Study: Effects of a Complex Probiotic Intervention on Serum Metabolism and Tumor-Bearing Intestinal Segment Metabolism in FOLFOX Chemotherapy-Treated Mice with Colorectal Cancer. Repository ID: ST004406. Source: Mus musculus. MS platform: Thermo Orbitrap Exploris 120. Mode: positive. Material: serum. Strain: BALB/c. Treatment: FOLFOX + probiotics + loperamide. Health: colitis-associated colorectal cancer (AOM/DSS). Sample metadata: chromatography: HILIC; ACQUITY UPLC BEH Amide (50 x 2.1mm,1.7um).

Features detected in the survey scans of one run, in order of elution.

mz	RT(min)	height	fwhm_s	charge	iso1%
279.159	2.09	4.1e5	76	-	-
462.296	2.09	3.0e5	4	-	-
324.061	2.09	2.9e5	3	-	-
476.309	2.09	2.3e5	5	-	-
554.417	2.09	1.6e5	3	-	-
184.003	2.09	1.2e5	11	-	-
146.081	2.09	1.0e5	14	-	-
139.915	2.09	8.6e4	26	-	-
297.144	2.10	2.7e6	3	-	-
332.218	2.10	1.3e6	3	1	18
552.402	2.10	9.9e5	3	1	32
286.201	2.10	5.1e5	4	-	-
370.174	2.10	4.3e5	3	-	-
694.421	2.10	3.5e5	7	1	25
583.255	2.10	3.2e5	7	1	49
516.272	2.10	2.9e5	3	-	-
408.274	2.10	2.3e5	5	-	-
130.159	2.10	2.1e5	31	-	-
212.092	2.10	1.6e5	5	-	-
115.050	2.10	9.9e4	12	-	-
352.150	2.10	8.2e4	3	-	-
432.280	2.10	7.7e4	13	-	-
702.534	2.10	7.5e4	14	-	-
582.317	2.11	2.6e6	3	1	30
534.319	2.11	2.1e6	3	1	28
598.290	2.11	1.8e6	3	1	32
436.160	2.11	1.1e6	3	-	-
295.058	2.11	3.5e5	3	-	-
354.200	2.11	3.0e5	3	-	-
716.435	2.11	2.7e5	9	2	81
155.118	2.11	2.5e5	30	-	-
170.079	2.11	2.3e5	17	-	-
257.102	2.11	1.9e5	3	-	-
319.126	2.13	3.1e6	3	1	17
335.100	2.13	2.0e6	3	1	13
439.364	2.13	8.7e5	3	1	21
125.071	2.13	6.6e5	30	-	-
274.274	2.13	6.0e5	32	-	-
806.569	2.13	4.2e5	9	-	-
342.202	2.13	2.1e5	3	-	-
111.092	2.13	1.9e5	32	-	-
206.117	2.13	1.1e5	5	-	-
121.065	2.13	9.6e4	4	-	-
438.379	2.13	7.5e4	30	-	-
187.071	2.13	7.1e4	28	-	-
244.064	2.13	7.1e4	5	-	-
150.055	2.13	7.0e4	28	-	-
524.277	2.14	1.7e6	3	1	31
512.371	2.14	1.6e6	3	1	28
273.181	2.14	6.8e5	4	-	-
536.371	2.14	5.7e5	3	1	26
258.108	2.14	5.0e5	3	-	-
542.288	2.14	4.4e5	3	-	-
126.066	2.14	3.6e5	6	-	-
510.320	2.14	3.5e5	5	-	-
122.071	2.14	2.8e5	20	-	-
276.090	2.14	2.4e5	7	-	-
554.382	2.14	2.2e5	4	-	-
296.064	2.14	1.5e5	3	-	-
297.167	2.14	1.1e5	4	-	-
515.289	2.14	7.9e4	5	-	-
144.138	2.14	7.6e4	30	-	-
550.313	2.15	1.1e6	3	1	28
578.321	2.15	8.2e5	3	1	25
437.348	2.15	4.4e5	3	-	-
186.112	2.15	4.1e5	5	-	-
738.448	2.15	2.2e5	12	2	73
267.132	2.15	1.1e5	3	-	-
313.141	2.15	8.6e4	3	-	-
500.277	2.16	3.2e6	3	1	28
413.349	2.16	1.2e6	3	-	-
382.259	2.16	4.2e5	4	1	21
344.243	2.16	3.7e5	3	-	-
518.288	2.16	2.6e5	3	-	-
177.066	2.16	2.3e5	28	-	-
532.337	2.16	2.0e5	3	-	-
166.038	2.16	1.8e5	25	-	-
145.076	2.16	1.0e5	29	-	-
140.082	2.16	7.5e4	23	-	-
508.340	2.17	8.0e5	3	-	-
574.290	2.17	5.5e5	3	-	-
273.048	2.17	4.0e5	4	-	-
526.350	2.17	4.0e5	3	-	-
169.061	2.17	2.4e5	32	-	-
257.074	2.17	2.0e5	4	-	-
274.201	2.17	1.8e5	3	-	-
216.113	2.17	1.7e5	3	-	-
135.092	2.17	1.7e5	12	-	-
199.087	2.17	1.6e5	3	-	-
600.330	2.18	7.5e5	5	1	32
316.144	2.18	2.6e5	3	-	-
158.129	2.18	2.6e5	33	-	-
480.332	2.18	1.3e5	5	-	-
189.113	2.18	1.2e5	13	-	-
168.065	2.18	1.1e5	10	-	-
101.107	2.18	8.1e4	13	-	-
358.259	2.19	2.5e6	3	1	21
426.321	2.19	1.9e6	4	1	26
150.064	2.19	6.1e5	28	-	-
373.274	2.19	3.6e5	4	-	-
355.263	2.19	3.5e5	4	-	-
97.076	2.19	3.2e5	33	-	-
333.171	2.19	3.1e5	3	-	-
550.291	2.19	2.8e5	4	-	-
101.071	2.19	1.9e5	32	-	-
760.462	2.19	1.8e5	10	2	79
341.243	2.19	1.5e5	4	-	-
782.475	2.19	1.1e5	11	2	86
372.274	2.19	1.1e5	4	-	-
237.133	2.19	7.2e4	3	-	-
128.082	2.20	1.2e6	25	-	-
538.350	2.20	1.1e6	3	1	28
534.318	2.20	8.1e5	4	-	-
99.092	2.20	2.9e5	12	-	-
259.116	2.20	1.2e5	3	-	-
146.092	2.20	9.2e4	16	-	-
370.259	2.20	7.5e4	3	-	-
498.319	2.22	1.2e6	3	1	25
476.277	2.22	2.0e5	3	-	-
143.082	2.22	1.8e5	30	-	-
414.098	2.22	8.7e4	4	-	-
139.048	2.22	7.8e4	18	-	-
590.308	2.22	7.2e4	5	-	-
598.314	2.22	7.2e4	4	-	-
113.107	2.22	6.8e4	24	-	-
134.118	2.23	1.5e6	6	1	8
576.330	2.23	1.5e6	4	1	31
70.029	2.23	5.6e5	27	-	-
202.097	2.23	4.8e5	5	-	-
97.040	2.23	4.4e5	32	-	-
376.142	2.23	4.4e5	5	1	20
146.027	2.23	4.2e5	4	-	-
112.059	2.23	3.0e5	13	-	-
249.033	2.23	2.4e5	3	-	-
140.118	2.23	2.2e5	32	-	-
356.243	2.23	1.9e5	3	-	-
158.027	2.23	1.5e5	3	-	-
121.032	2.23	1.2e5	15	-	-
113.046	2.23	9.2e4	30	-	-
204.077	2.23	7.6e4	26	-	-
138.077	2.23	7.0e4	26	-	-
578.345	2.24	5.5e5	4	1	36
185.071	2.24	4.8e5	5	-	-
554.418	2.24	4.5e5	3	-	-
180.102	2.24	2.2e5	11	-	-
340.136	2.24	1.9e5	3	-	-
116.107	2.24	9.8e4	9	-	-
98.096	2.24	7.7e4	5	-	-
205.097	2.25	3.0e5	4	-	-
385.342	2.25	3.0e5	3	-	-
255.080	2.25	2.9e5	4	-	-
181.108	2.25	2.2e5	27	-	-
195.113	2.25	1.2e5	6	-	-
542.337	2.25	8.7e4	4	3	113
335.222	2.25	8.7e4	4	-	-
108.056	2.26	3.1e6	24	1	6
131.082	2.26	9.0e5	31	1	6
130.097	2.26	6.7e5	13	-	-
330.227	2.26	6.4e5	4	1	17
81.045	2.26	3.3e5	34	-	-
538.387	2.26	3.1e5	3	-	-
114.128	2.26	1.4e5	4	-	-
361.118	2.26	1.2e5	5	-	-
557.012	2.26	1.1e5	6	3	84
272.186	2.26	9.9e4	5	-	-
527.661	2.26	9.8e4	7	3	71
213.123	2.26	9.4e4	4	-	-
804.487	2.26	9.3e4	9	-	-
574.313	2.26	8.7e4	4	-	-
348.066	2.26	7.8e4	3	-	-
282.049	2.28	3.1e6	4	1	11
266.075	2.28	3.0e6	4	1	10
552.330	2.28	1.7e6	4	1	30
509.160	2.28	9.1e5	4	1	21
194.037	2.28	9.0e5	4	-	-
144.066	2.28	5.5e5	18	-	-
211.063	2.28	3.2e5	4	-	-
196.034	2.28	2.9e5	4	-	-
525.134	2.28	2.1e5	3	-	-
172.097	2.28	1.7e5	4	-	-
102.066	2.28	1.6e5	14	-	-
357.152	2.28	1.5e5	4	-	-
476.241	2.28	1.4e5	2	-	-
534.281	2.28	1.2e5	3	-	-
102.055	2.28	1.2e5	30	-	-
206.118	2.28	1.1e5	4	-	-
367.026	2.28	1.1e5	4	-	-
616.324	2.28	9.9e4	4	-	-
571.687	2.28	9.8e4	5	3	91
371.167	2.28	8.8e4	4	-	-
351.052	2.28	7.7e4	3	-	-
169.134	2.28	7.7e4	14	-	-
407.265	2.28	7.6e4	4	-	-
181.097	2.28	7.3e4	19	-	-
402.285	2.29	1.6e6	4	1	23
474.225	2.29	1.2e6	3	1	24
400.269	2.29	7.9e5	4	1	22
152.071	2.29	2.4e5	20	-	-
267.059	2.29	8.7e4	4	-	-
198.124	2.29	8.2e4	26	-	-
826.501	2.29	7.5e4	7	2	73
150.077	2.30	1.7e5	4	-	-
412.306	2.30	8.7e4	3	-	-
592.325	2.30	8.4e4	7	-	-
175.063	2.31	4.2e5	3	-	-
120.056	2.31	2.9e5	28	-	-
348.156	2.31	1.4e5	3	-	-
158.118	2.31	1.4e5	7	-	-
776.582	2.31	8.7e4	3	-	-
328.212	2.31	7.2e4	6	-	-
259.165	2.31	7.0e4	4	-	-
498.356	2.32	9.1e5	2	-	-
359.229	2.32	4.7e5	4	1	15
258.170	2.32	3.4e5	7	1	16
294.170	2.32	2.7e5	3	-	-
236.165	2.32	2.2e5	4	-	-
285.131	2.32	1.6e5	3	-	-
664.346	2.32	8.2e4	4	-	-
295.108	2.32	7.0e4	5	-	-
398.254	2.34	3.6e5	4	1	20
258.109	2.34	3.5e5	4	-	-
87.092	2.34	3.2e5	10	-	-
87.055	2.34	2.4e5	32	-	-
608.320	2.34	2.0e5	3	-	-
845.674	2.34	1.8e5	2	-	-
119.064	2.34	1.5e5	12	-	-
271.165	2.34	1.2e5	4	-	-
554.346	2.34	1.1e5	4	-	-
216.077	2.34	8.5e4	14	-	-
606.305	2.34	7.7e4	7	-	-
151.087	2.35	2.1e5	14	-	-
126.055	2.35	1.4e5	32	-	-
292.949	2.35	1.3e5	3	-	-
108.048	2.35	1.2e5	4	-	-
276.975	2.35	1.1e5	3	-	-
250.038	2.35	1.0e5	3	-	-
177.102	2.36	3.2e6	3	1	11
129.102	2.36	4.5e5	4	-	-
398.192	2.36	2.1e5	3	-	-
197.128	2.36	1.2e5	5	-	-
88.087	2.36	1.1e5	5	-	-
428.301	2.36	8.8e4	3	-	-
224.128	2.36	7.6e4	4	-	-
448.210	2.37	1.1e6	4	1	21
130.098	2.37	9.4e5	4	-	-
176.082	2.37	4.0e5	5	-	-
316.212	2.37	2.6e5	5	-	-
174.112	2.37	2.0e5	4	-	-
112.087	2.37	2.0e5	14	-	-
817.644	2.37	1.5e5	2	-	-
184.108	2.37	1.4e5	31	-	-
156.102	2.37	1.4e5	4	-	-
196.094	2.37	1.2e5	4	-	-
365.134	2.37	8.0e4	5	-	-
167.118	2.37	7.4e4	4	-	-
186.075	2.37	7.3e4	15	-	-
139.098	2.37	7.2e4	4	-	-
260.053	2.39	4.0e5	7	1	9
434.200	2.39	3.8e5	4	1	29
248.103	2.39	1.7e5	8	-	-
263.139	2.39	1.4e5	3	-	-
232.118	2.39	8.0e4	19	-	-
99.092	2.40	3.3e5	14	-	-
114.091	2.40	2.8e5	34	-	-
182.027	2.40	2.1e5	4	-	-
222.097	2.40	9.0e4	9	-	-
168.075	2.40	7.7e4	26	-	-
270.113	2.40	7.1e4	3	-	-
244.079	2.41	8.2e5	7	1	9
332.243	2.41	5.1e5	3	-	-
204.086	2.41	2.5e5	6	-	-
366.227	2.41	1.6e5	3	-	-
158.154	2.41	1.6e5	19	-	-
154.061	2.41	1.3e5	4	-	-
176.147	2.41	1.2e5	3	-	-
789.613	2.41	1.2e5	2	-	-
104.992	2.41	1.2e5	18	-	-
103.087	2.41	7.3e4	26	-	-
175.087	2.42	2.7e6	5	1	11
192.113	2.42	2.4e6	5	1	11
172.063	2.42	1.2e6	5	-	-
83.060	2.42	7.7e5	34	-	-
330.227	2.42	4.8e5	4	-	-
155.060	2.42	3.2e5	4	-	-
245.099	2.42	1.8e5	4	-	-
174.068	2.42	1.7e5	4	-	-
156.068	2.42	1.1e5	4	-	-
279.039	2.42	1.0e5	8	-	-
162.112	2.42	9.6e4	4	-	-
268.152	2.42	8.9e4	3	-	-
171.055	2.42	8.5e4	5	-	-
187.097	2.42	8.1e4	3	-	-
223.118	2.42	7.9e4	4	-	-
282.013	2.42	7.4e4	8	-	-
85.029	2.42	7.3e4	3	-	-
191.095	2.43	4.1e5	5	-	-
345.135	2.43	2.3e5	4	-	-
100.112	2.43	2.2e5	9	-	-
326.146	2.43	2.0e5	3	-	-
364.129	2.43	1.7e5	3	-	-
144.113	2.43	1.7e5	14	-	-
263.175	2.43	1.6e5	10	-	-
161.071	2.43	1.5e5	9	-	-
356.243	2.43	1.3e5	3	-	-
155.129	2.43	1.1e5	27	-	-
224.113	2.43	9.1e4	3	-	-
495.296	2.43	8.8e4	3	-	-
374.254	2.45	1.9e6	3	1	20
319.165	2.45	1.9e6	3	-	-
146.118	2.45	1.0e6	4	-	-
238.093	2.45	1.6e5	4	-	-
160.097	2.45	1.6e5	4	-	-
364.854	2.45	1.3e5	2	-	-
527.049	2.45	1.2e5	3	-	-
276.049	2.45	8.4e4	4	-	-
202.180	2.45	7.0e4	26	-	-
603.293	2.46	2.3e6	3	1	34
638.330	2.46	2.1e6	3	-	-
70.065	2.46	1.7e6	27	-	-
347.150	2.46	1.3e6	4	1	20
643.286	2.46	1.2e6	2	-	-
659.259	2.46	7.0e5	2	-	-
184.073	2.46	5.7e5	11	-	-
110.071	2.46	4.8e5	32	-	-
263.103	2.46	4.6e5	3	1	18
259.069	2.46	3.0e5	11	1	25
285.084	2.46	2.6e5	3	-	-
506.215	2.46	2.2e5	3	-	-
185.092	2.46	1.9e5	4	-	-
662.330	2.46	1.5e5	3	-	-
288.253	2.46	1.4e5	4	-	-
199.108	2.46	1.3e5	5	-	-
115.087	2.46	9.6e4	14	-	-
125.107	2.46	8.7e4	29	-	-
94.065	2.46	8.1e4	4	-	-
217.107	2.46	7.0e4	27	-	-
266.139	2.47	7.8e5	3	-	-
166.086	2.47	7.1e5	4	-	-
341.305	2.47	6.2e5	2	-	-
204.123	2.47	3.2e5	4	-	-
363.291	2.47	2.4e5	2	-	-
461.108	2.47	2.2e5	3	-	-
118.123	2.47	2.1e5	4	-	-
412.209	2.47	1.8e5	4	-	-
200.139	2.47	1.2e5	5	-	-
290.150	2.47	9.9e4	3	-	-
118.069	2.47	8.4e4	28	-	-
212.103	2.47	8.2e4	8	-	-
203.022	2.47	6.8e4	12	-	-
108.056	2.48	2.2e6	8	-	-
301.212	2.48	1.4e6	3	-	-
372.238	2.48	6.0e5	3	-	-
90.091	2.48	5.3e5	8	-	-
129.066	2.48	4.2e5	33	-	-
326.217	2.48	1.8e5	4	-	-
144.102	2.48	1.7e5	8	-	-
164.074	2.48	1.7e5	3	-	-
187.048	2.48	1.7e5	12	-	-
133.043	2.48	8.5e4	8	-	-
298.186	2.48	8.2e4	3	-	-
328.212	2.48	6.8e4	4	-	-
337.274	2.49	1.6e6	2	-	-
597.304	2.49	1.2e6	2	-	-
431.097	2.49	5.7e5	3	-	-
152.079	2.49	2.6e5	10	-	-
153.063	2.49	2.3e5	28	-	-
120.102	2.49	1.5e5	5	-	-
82.053	2.49	7.1e4	26	-	-
342.212	2.51	2.0e5	3	-	-
144.982	2.51	1.9e5	13	-	-
570.283	2.51	1.7e5	4	-	-
249.091	2.51	1.5e5	3	-	-
245.150	2.51	1.5e5	4	-	-
170.129	2.51	1.4e5	14	-	-
244.118	2.51	1.1e5	30	-	-
146.980	2.51	8.8e4	17	-	-
311.208	2.51	7.1e4	11	-	-
546.283	2.52	4.1e5	4	1	32
343.155	2.52	2.1e5	3	-	-
142.086	2.52	1.7e5	32	-	-
280.165	2.52	1.6e5	4	-	-
169.097	2.52	8.0e4	28	-	-
225.207	2.52	7.3e4	28	-	-
106.086	2.52	7.0e4	22	-	-
227.086	2.53	2.9e6	3	1	5
243.060	2.53	2.4e6	3	1	6
627.293	2.53	1.2e6	3	-	-
645.302	2.53	7.3e5	3	-	-
662.330	2.53	5.8e5	2	-	-
282.191	2.53	3.5e5	5	-	-
386.239	2.53	2.9e5	4	-	-
216.123	2.53	1.6e5	8	-	-
166.061	2.53	8.6e4	7	-	-
124.051	2.53	8.3e4	11	-	-
116.986	2.53	8.1e4	15	-	-
526.314	2.53	7.8e4	9	-	-
256.129	2.53	7.6e4	17	-	-
580.357	2.53	7.6e4	4	-	-
659.258	2.54	2.3e6	3	1	32
70.065	2.54	2.1e6	6	1	6
